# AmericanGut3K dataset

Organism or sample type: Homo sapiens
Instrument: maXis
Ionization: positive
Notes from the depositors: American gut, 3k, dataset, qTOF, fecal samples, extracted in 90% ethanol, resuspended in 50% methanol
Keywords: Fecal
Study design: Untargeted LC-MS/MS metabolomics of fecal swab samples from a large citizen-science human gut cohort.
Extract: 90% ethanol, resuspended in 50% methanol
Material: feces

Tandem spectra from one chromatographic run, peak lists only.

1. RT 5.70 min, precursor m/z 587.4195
TRACE (≤ 5 %): 89.0593
MINOR (5–25 %): 133.0860; 200.1729; 569.3896; 570.3933; 587.4189
DOMINANT (> 60 %): 199.1699

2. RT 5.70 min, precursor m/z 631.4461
MINOR (5–25 %): 89.0591; 133.0853; 200.1729; 613.4144; 631.4446
DOMINANT (> 60 %): 199.1697

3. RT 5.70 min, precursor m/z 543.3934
TRACE (≤ 5 %): 89.0593; 526.3661
MINOR (5–25 %): 200.1736; 525.3638; 543.3939
DOMINANT (> 60 %): 199.1697

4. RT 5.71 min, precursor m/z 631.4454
TRACE (≤ 5 %): 89.0590; 614.4212
MINOR (5–25 %): 133.0852; 200.1731; 613.4159
MAJOR (25–60 %): 631.4462
DOMINANT (> 60 %): 199.1700

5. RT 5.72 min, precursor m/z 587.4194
TRACE (≤ 5 %): 89.0593; 133.0857; 570.3931
MINOR (5–25 %): 200.1727; 569.3899; 587.4196
DOMINANT (> 60 %): 199.1695

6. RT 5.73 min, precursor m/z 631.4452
TRACE (≤ 5 %): 89.0590
MINOR (5–25 %): 133.0857; 200.1733; 613.4167; 631.4466
DOMINANT (> 60 %): 199.1697

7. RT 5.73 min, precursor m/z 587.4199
TRACE (≤ 5 %): 89.0592; 133.0863
MINOR (5–25 %): 200.1735; 569.3903; 587.4190
DOMINANT (> 60 %): 199.1698

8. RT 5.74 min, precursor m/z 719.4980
MINOR (5–25 %): 89.0597; 133.0852; 200.1727; 701.4724; 719.4971
DOMINANT (> 60 %): 199.1695

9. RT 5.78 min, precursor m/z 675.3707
TRACE (≤ 5 %): 177.1105; 350.1877
MINOR (5–25 %): 89.0592; 133.0885; 200.1729; 299.2016; 349.1818; 367.1870; 657.4439
DOMINANT (> 60 %): 199.1692

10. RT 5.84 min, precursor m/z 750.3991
MAJOR (25–60 %): 177.1132; 253.1973; 383.1514; 401.1688; 613.3319; 673.3478; 693.3464; 748.3973
DOMINANT (> 60 %): 311.2334; 674.3400

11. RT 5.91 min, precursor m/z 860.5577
MINOR (5–25 %): 133.0843; 241.1435; 259.1552; 331.1922; 557.3209; 615.3530; 856.4534
DOMINANT (> 60 %): 171.1365; 215.1321; 860.5591

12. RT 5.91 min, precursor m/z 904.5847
MINOR (5–25 %): 133.0849; 173.1343; 230.1797; 329.1970; 349.2070; 409.2512; 876.3898
MAJOR (25–60 %): 904.5748
DOMINANT (> 60 %): 171.1391; 215.1311

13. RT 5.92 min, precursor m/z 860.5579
MINOR (5–25 %): 133.0851; 172.1410; 175.1080; 233.0809; 297.2409; 327.1976; 857.5381
MAJOR (25–60 %): 215.1252; 860.5592
DOMINANT (> 60 %): 171.1389

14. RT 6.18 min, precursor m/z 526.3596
MINOR (5–25 %): 119.0851; 133.0870; 200.1727; 203.1800; 204.1848; 405.2269; 465.2457; 523.2900
MAJOR (25–60 %): 526.3553
DOMINANT (> 60 %): 199.1702

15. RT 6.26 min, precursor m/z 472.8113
TRACE (≤ 5 %): 177.1134; 183.1742
MINOR (5–25 %): 89.0589; 133.0851; 228.2041
DOMINANT (> 60 %): 227.2006

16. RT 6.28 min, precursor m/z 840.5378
TRACE (≤ 5 %): 133.0853; 229.2095; 639.3554; 837.5020; 837.5916; 838.0058
MINOR (5–25 %): 227.2016; 228.2037; 836.5860
DOMINANT (> 60 %): 840.5382

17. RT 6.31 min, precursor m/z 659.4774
MINOR (5–25 %): 89.0591; 133.0857; 228.2046; 641.4478; 659.4769
DOMINANT (> 60 %): 227.2013

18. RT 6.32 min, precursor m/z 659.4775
TRACE (≤ 5 %): 89.0593
MINOR (5–25 %): 133.0863; 228.2044; 641.4474; 659.4771
DOMINANT (> 60 %): 227.2012

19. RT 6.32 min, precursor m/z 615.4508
TRACE (≤ 5 %): 89.0593; 133.0858; 598.4243
MINOR (5–25 %): 228.2044; 597.4215; 615.4517
DOMINANT (> 60 %): 227.2011

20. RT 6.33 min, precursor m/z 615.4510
MINOR (5–25 %): 133.0857; 228.2047; 597.4212; 598.4248; 615.4509
DOMINANT (> 60 %): 227.2012

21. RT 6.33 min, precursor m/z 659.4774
MINOR (5–25 %): 89.0594; 133.0857; 228.2046; 641.4476; 659.4774
DOMINANT (> 60 %): 227.2013

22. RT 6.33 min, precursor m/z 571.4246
TRACE (≤ 5 %): 554.3975
MINOR (5–25 %): 228.2044; 553.3955; 571.4243
DOMINANT (> 60 %): 227.2012

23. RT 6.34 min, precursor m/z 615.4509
TRACE (≤ 5 %): 89.0591; 133.0860
MINOR (5–25 %): 228.2046; 597.4212; 598.4243; 615.4511
DOMINANT (> 60 %): 227.2011

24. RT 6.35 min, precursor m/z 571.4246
TRACE (≤ 5 %): 133.0857; 554.3990
MINOR (5–25 %): 228.2047; 553.3953; 571.4249
DOMINANT (> 60 %): 227.2012

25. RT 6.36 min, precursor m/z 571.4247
MINOR (5–25 %): 228.2044; 553.3953; 554.3987; 571.4243
DOMINANT (> 60 %): 227.2011

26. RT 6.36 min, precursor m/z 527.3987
TRACE (≤ 5 %): 527.3979
MINOR (5–25 %): 228.2044; 509.3690
DOMINANT (> 60 %): 227.2012

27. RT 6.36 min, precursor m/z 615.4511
TRACE (≤ 5 %): 89.0593; 133.0857; 598.4237
MINOR (5–25 %): 228.2045; 597.4222; 615.4514
DOMINANT (> 60 %): 227.2013

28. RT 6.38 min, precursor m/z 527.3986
TRACE (≤ 5 %): 510.3717; 527.3975
MINOR (5–25 %): 228.2045; 509.3681
DOMINANT (> 60 %): 227.2011

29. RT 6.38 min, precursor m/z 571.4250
TRACE (≤ 5 %): 133.0855; 554.3980
MINOR (5–25 %): 228.2043; 553.3955; 571.4237
DOMINANT (> 60 %): 227.2011

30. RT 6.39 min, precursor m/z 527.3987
TRACE (≤ 5 %): 510.3723
MINOR (5–25 %): 228.2045; 509.3690; 527.3977
DOMINANT (> 60 %): 227.2012

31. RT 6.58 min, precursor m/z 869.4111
MINOR (5–25 %): 177.1114; 307.2445; 747.4058; 749.3875; 807.4159; 810.3979; 867.5456
MAJOR (25–60 %): 809.3920; 867.4472
DOMINANT (> 60 %): 869.4123

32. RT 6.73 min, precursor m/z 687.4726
MINOR (5–25 %): 228.2048
MAJOR (25–60 %): 687.4709
DOMINANT (> 60 %): 227.2006

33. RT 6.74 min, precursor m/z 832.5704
TRACE (≤ 5 %): 829.0241; 829.4699; 830.5334
MINOR (5–25 %): 89.0583; 228.2040; 409.3093; 829.5177
MAJOR (25–60 %): 87.0430; 832.5620
DOMINANT (> 60 %): 227.2011

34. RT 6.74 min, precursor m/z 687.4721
TRACE (≤ 5 %): 133.0858
MINOR (5–25 %): 228.2057
MAJOR (25–60 %): 687.4716
DOMINANT (> 60 %): 227.2010

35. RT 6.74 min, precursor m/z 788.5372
TRACE (≤ 5 %): 786.5044
MINOR (5–25 %): 177.1133; 228.2050; 429.2969; 729.4153; 784.4119; 785.4966
MAJOR (25–60 %): 87.0434; 788.5352
DOMINANT (> 60 %): 227.2004

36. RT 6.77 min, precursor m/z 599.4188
MINOR (5–25 %): 228.2046; 255.2342; 599.4207
DOMINANT (> 60 %): 227.2010

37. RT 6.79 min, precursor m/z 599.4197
TRACE (≤ 5 %): 255.2324
MINOR (5–25 %): 228.2047; 599.4190
DOMINANT (> 60 %): 227.2009

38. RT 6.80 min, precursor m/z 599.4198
MINOR (5–25 %): 228.2045; 599.4209
DOMINANT (> 60 %): 227.2009

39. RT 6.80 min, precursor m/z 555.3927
MINOR (5–25 %): 228.2047; 255.2331; 553.3047; 555.3893
DOMINANT (> 60 %): 227.2009

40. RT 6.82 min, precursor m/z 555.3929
MINOR (5–25 %): 228.2056; 255.2317; 555.3932
DOMINANT (> 60 %): 227.2011

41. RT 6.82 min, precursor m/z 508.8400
TRACE (≤ 5 %): 177.1107; 508.8427
MINOR (5–25 %): 89.0597; 133.0853; 228.2040; 256.2374; 500.3251; 507.2886
MAJOR (25–60 %): 227.2007
DOMINANT (> 60 %): 255.2328

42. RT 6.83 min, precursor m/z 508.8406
TRACE (≤ 5 %): 211.2084
MINOR (5–25 %): 89.0594; 133.0868; 228.2051; 256.2369
DOMINANT (> 60 %): 227.2011; 255.2319

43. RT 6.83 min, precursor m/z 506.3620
TRACE (≤ 5 %): 211.2057
MINOR (5–25 %): 89.0591; 133.0857; 256.2366; 500.3286
MAJOR (25–60 %): 227.2010
DOMINANT (> 60 %): 255.2326

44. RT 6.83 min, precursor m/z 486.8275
TRACE (≤ 5 %): 188.1039
MINOR (5–25 %): 89.0582; 133.0845; 211.2057; 256.2347; 485.2710
DOMINANT (> 60 %): 255.2323

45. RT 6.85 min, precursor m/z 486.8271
TRACE (≤ 5 %): 133.0857
MINOR (5–25 %): 89.0588; 211.2065; 256.2356; 485.2766
DOMINANT (> 60 %): 255.2323

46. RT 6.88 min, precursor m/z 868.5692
TRACE (≤ 5 %): 89.0582; 133.0851; 257.2384; 639.3585; 864.6182; 865.6177
MINOR (5–25 %): 255.2327; 256.2349
DOMINANT (> 60 %): 868.5703

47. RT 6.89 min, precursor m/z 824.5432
TRACE (≤ 5 %): 257.2370; 595.3292; 820.5896; 821.5890
MINOR (5–25 %): 255.2313; 256.2362
DOMINANT (> 60 %): 824.5432

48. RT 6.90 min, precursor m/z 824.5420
TRACE (≤ 5 %): 133.0866; 257.2376; 595.3346; 820.5924; 821.5989
MINOR (5–25 %): 255.2329; 256.2353
DOMINANT (> 60 %): 824.5435

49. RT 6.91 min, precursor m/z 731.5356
MINOR (5–25 %): 89.0591; 133.0858; 256.2358; 713.5050; 731.5364
DOMINANT (> 60 %): 255.2326

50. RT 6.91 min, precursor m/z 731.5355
MINOR (5–25 %): 89.0594; 133.0857; 256.2359; 713.5056; 731.5352
DOMINANT (> 60 %): 255.2326

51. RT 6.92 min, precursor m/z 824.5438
TRACE (≤ 5 %): 257.2392; 595.3329; 820.5867; 821.5881; 822.5976
MINOR (5–25 %): 255.2320; 256.2357
DOMINANT (> 60 %): 824.5439

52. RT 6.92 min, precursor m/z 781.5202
MINOR (5–25 %): 781.5218
DOMINANT (> 60 %): 779.5134

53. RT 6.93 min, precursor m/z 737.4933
MINOR (5–25 %): 737.4948
DOMINANT (> 60 %): 735.4877

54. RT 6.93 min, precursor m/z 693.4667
MINOR (5–25 %): 693.4668
DOMINANT (> 60 %): 691.4612

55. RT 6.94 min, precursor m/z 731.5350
TRACE (≤ 5 %): 89.0595
MINOR (5–25 %): 133.0859; 256.2361; 713.5059; 731.5356
DOMINANT (> 60 %): 255.2326

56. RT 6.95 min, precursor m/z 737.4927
MINOR (5–25 %): 737.4930
DOMINANT (> 60 %): 735.4874

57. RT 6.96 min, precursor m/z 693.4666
MINOR (5–25 %): 693.4675
DOMINANT (> 60 %): 691.4609

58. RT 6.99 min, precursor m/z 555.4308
TRACE (≤ 5 %): 538.4023
MINOR (5–25 %): 256.2361; 537.3998; 555.4293
DOMINANT (> 60 %): 255.2324

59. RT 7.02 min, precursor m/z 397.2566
TRACE (≤ 5 %): 82.9439; 87.0428; 395.2267
MINOR (5–25 %): 79.0547; 109.0626; 196.1315; 254.9859; 266.1623; 287.1455
DOMINANT (> 60 %): 397.2598

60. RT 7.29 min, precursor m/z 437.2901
TRACE (≤ 5 %): 182.1590; 331.2616; 357.2834; 376.8798; 391.3379; 435.2997; 435.3709
MINOR (5–25 %): 98.9836
MAJOR (25–60 %): 377.2668
DOMINANT (> 60 %): 437.2850

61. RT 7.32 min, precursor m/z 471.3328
MINOR (5–25 %): 107.0844; 113.0492; 122.1076; 135.0791; 182.1604; 352.2191; 408.2149; 468.3892; 469.3223
DOMINANT (> 60 %): 471.3330

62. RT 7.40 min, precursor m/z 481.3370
TRACE (≤ 5 %): 155.1001; 168.1099
MINOR (5–25 %): 89.0609; 133.0866; 177.1124; 284.2668; 479.3340
DOMINANT (> 60 %): 283.2633

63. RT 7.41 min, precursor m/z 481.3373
TRACE (≤ 5 %): 87.0433
MINOR (5–25 %): 89.0596; 133.0844; 177.1138; 284.2679
DOMINANT (> 60 %): 283.2635

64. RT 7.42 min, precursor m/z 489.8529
TRACE (≤ 5 %): 177.1121
MINOR (5–25 %): 89.0601; 133.0853; 284.2666; 488.2889
DOMINANT (> 60 %): 283.2648

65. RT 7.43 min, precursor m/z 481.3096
MINOR (5–25 %): 89.0595; 133.0857; 177.1127; 284.2675
DOMINANT (> 60 %): 283.2635; 481.3072

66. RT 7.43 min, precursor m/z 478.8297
MINOR (5–25 %): 89.0584; 133.0856; 177.1100; 239.2349; 284.2689
DOMINANT (> 60 %): 283.2630

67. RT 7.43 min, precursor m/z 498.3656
MINOR (5–25 %): 89.0594; 133.0851; 177.1133; 284.2663; 492.3296
DOMINANT (> 60 %): 283.2635

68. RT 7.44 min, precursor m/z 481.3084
TRACE (≤ 5 %): 239.2384; 470.3173; 478.2954
MINOR (5–25 %): 89.0595; 133.0852; 177.1131; 284.2673
DOMINANT (> 60 %): 283.2630; 481.3083

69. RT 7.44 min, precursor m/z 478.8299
TRACE (≤ 5 %): 97.1003; 177.1115; 470.3168
MINOR (5–25 %): 89.0597; 133.0850; 284.2674
DOMINANT (> 60 %): 283.2645

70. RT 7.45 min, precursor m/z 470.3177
TRACE (≤ 5 %): 254.1513; 283.2250
MINOR (5–25 %): 89.0598; 133.0853; 239.2364; 284.2711; 470.3149
DOMINANT (> 60 %): 283.2642

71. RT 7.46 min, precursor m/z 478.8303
TRACE (≤ 5 %): 188.1053; 470.3157
MINOR (5–25 %): 89.0592; 133.0858; 177.1129; 239.2369; 284.2695; 470.8176
DOMINANT (> 60 %): 283.2640

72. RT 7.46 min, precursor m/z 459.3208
MINOR (5–25 %): 89.0598; 133.0857; 177.1109; 221.1388; 239.2348; 284.2656; 456.2854; 457.3574
DOMINANT (> 60 %): 283.2630

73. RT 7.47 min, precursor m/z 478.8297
TRACE (≤ 5 %): 81.0699; 210.1213; 470.2932
MINOR (5–25 %): 89.0578; 133.0795; 177.1087; 256.2368
MAJOR (25–60 %): 255.2334; 284.2704
DOMINANT (> 60 %): 283.2646

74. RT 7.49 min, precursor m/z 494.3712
TRACE (≤ 5 %): 193.1988; 257.2410
MINOR (5–25 %): 87.0428; 114.8630; 173.8102; 283.2644; 449.3467; 491.3438
MAJOR (25–60 %): 256.2384
DOMINANT (> 60 %): 255.2318

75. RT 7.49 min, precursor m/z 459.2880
MINOR (5–25 %): 89.0583; 133.0854; 177.1115; 239.2575; 284.2715; 456.2732; 456.7837; 457.2787
DOMINANT (> 60 %): 283.2640; 459.2920

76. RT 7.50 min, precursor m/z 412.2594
MINOR (5–25 %): 123.1219; 155.1035; 174.0760; 175.1500; 240.1178; 262.1298; 324.2217; 410.4698
MAJOR (25–60 %): 283.2578
DOMINANT (> 60 %): 412.2578

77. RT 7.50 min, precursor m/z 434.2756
MINOR (5–25 %): 89.0569; 174.0763; 214.9875; 355.2852
MAJOR (25–60 %): 98.9848; 196.0851; 218.1005; 255.2286
DOMINANT (> 60 %): 283.2654; 434.2744

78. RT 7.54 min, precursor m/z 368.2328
MINOR (5–25 %): 161.0664; 163.0257; 174.0708; 207.0513; 277.0909; 283.2601; 290.2847; 318.2949; 349.1598
DOMINANT (> 60 %): 368.2353

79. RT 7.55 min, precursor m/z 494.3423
MINOR (5–25 %): 89.0571; 177.1109; 285.2714; 310.2958; 492.2971
MAJOR (25–60 %): 133.0872; 255.2329; 309.2782
DOMINANT (> 60 %): 283.2620; 284.2675

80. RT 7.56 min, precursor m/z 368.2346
MINOR (5–25 %): 152.0586; 207.0554; 240.1140; 251.0796; 259.1790; 280.1776; 283.2740; 321.1144; 324.7276
DOMINANT (> 60 %): 368.2368

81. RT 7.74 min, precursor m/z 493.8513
TRACE (≤ 5 %): 283.1744; 285.2629; 355.0542
MINOR (5–25 %): 89.0592; 133.0872; 177.1154; 221.1401; 284.2696; 477.3786
DOMINANT (> 60 %): 283.2645

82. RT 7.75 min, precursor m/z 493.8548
MINOR (5–25 %): 89.0607; 117.0896; 133.0918; 166.0936; 284.2643; 373.2081; 477.3775; 482.8654; 485.3474
DOMINANT (> 60 %): 283.2622

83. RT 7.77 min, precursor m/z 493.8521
MINOR (5–25 %): 87.0421; 213.1496; 232.1300; 254.1419; 283.1683; 477.3797; 478.3793
MAJOR (25–60 %): 284.2680; 485.3470
DOMINANT (> 60 %): 283.2592

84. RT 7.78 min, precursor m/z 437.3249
TRACE (≤ 5 %): 86.0969; 116.9943; 155.0723; 204.1402; 210.9933; 283.2600; 377.2626; 435.3027
MINOR (5–25 %): 98.9826
DOMINANT (> 60 %): 437.3249

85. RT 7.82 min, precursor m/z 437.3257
TRACE (≤ 5 %): 97.0990; 151.0944; 212.1118; 242.1851; 269.1758; 278.0448; 395.2461; 435.3080
MINOR (5–25 %): 98.9844
DOMINANT (> 60 %): 437.3240

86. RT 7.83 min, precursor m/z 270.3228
MAJOR (25–60 %): 254.2469
DOMINANT (> 60 %): 130.1289; 215.1532

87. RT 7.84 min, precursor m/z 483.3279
DOMINANT (> 60 %): 481.3495

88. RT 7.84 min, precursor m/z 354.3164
MINOR (5–25 %): 99.0645; 117.0746; 131.0839; 143.0872; 150.0986; 313.2889; 332.3009
MAJOR (25–60 %): 75.0253
DOMINANT (> 60 %): 331.3047; 354.3203

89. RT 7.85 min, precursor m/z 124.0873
MINOR (5–25 %): 83.0585
DOMINANT (> 60 %): 124.0855

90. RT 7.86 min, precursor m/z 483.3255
TRACE (≤ 5 %): 176.0960; 185.0290; 435.9826
MINOR (5–25 %): 85.0995; 183.2133; 232.1312; 357.2628; 480.3136
MAJOR (25–60 %): 483.3301
DOMINANT (> 60 %): 481.3513

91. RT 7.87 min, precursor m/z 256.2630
MINOR (5–25 %): 112.1063; 169.1695; 230.2508; 237.1887; 238.2511; 241.1538
DOMINANT (> 60 %): 256.2657

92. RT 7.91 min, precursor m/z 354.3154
MINOR (5–25 %): 75.0261; 95.0152; 99.1145; 117.0711; 313.2990; 331.2497; 332.3031; 349.3122
DOMINANT (> 60 %): 331.3014; 354.3184

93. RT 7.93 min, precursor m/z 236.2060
MINOR (5–25 %): 105.0686; 133.0996; 137.1344; 146.9701; 160.1135; 168.9952; 201.1612; 212.1335; 218.8697
DOMINANT (> 60 %): 236.2030

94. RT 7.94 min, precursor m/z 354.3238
MINOR (5–25 %): 99.0586; 111.1145; 117.0755; 163.1468; 314.2916; 325.8060; 333.3146; 349.3099
MAJOR (25–60 %): 332.3115
DOMINANT (> 60 %): 331.3059

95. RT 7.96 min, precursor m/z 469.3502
MINOR (5–25 %): 133.0864; 149.0943; 181.9577; 199.1696; 227.1943; 283.1385; 467.3333; 467.3844
MAJOR (25–60 %): 311.2883
DOMINANT (> 60 %): 469.3494

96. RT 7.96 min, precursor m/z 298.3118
MINOR (5–25 %): 83.0862; 111.1125; 151.1178; 191.1764; 239.2335; 257.2686; 279.1596; 296.2917
DOMINANT (> 60 %): 256.2669; 298.3126

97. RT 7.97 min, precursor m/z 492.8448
TRACE (≤ 5 %): 227.2030; 267.2672
MINOR (5–25 %): 89.0591; 133.0856; 171.1373; 177.1118; 199.1694; 312.2991
DOMINANT (> 60 %): 311.2963

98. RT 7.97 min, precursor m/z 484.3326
MINOR (5–25 %): 89.0594; 177.1201; 188.1058; 227.1772; 267.2627; 311.2448; 312.3003; 343.2509; 377.2089
DOMINANT (> 60 %): 311.2949

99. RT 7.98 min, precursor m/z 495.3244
MINOR (5–25 %): 89.0587; 133.0855; 177.1128; 267.2716; 312.2988
DOMINANT (> 60 %): 311.2952; 495.3228

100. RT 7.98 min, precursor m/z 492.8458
TRACE (≤ 5 %): 177.1090
MINOR (5–25 %): 89.0595; 133.0852; 267.2711; 312.2973
DOMINANT (> 60 %): 311.2951
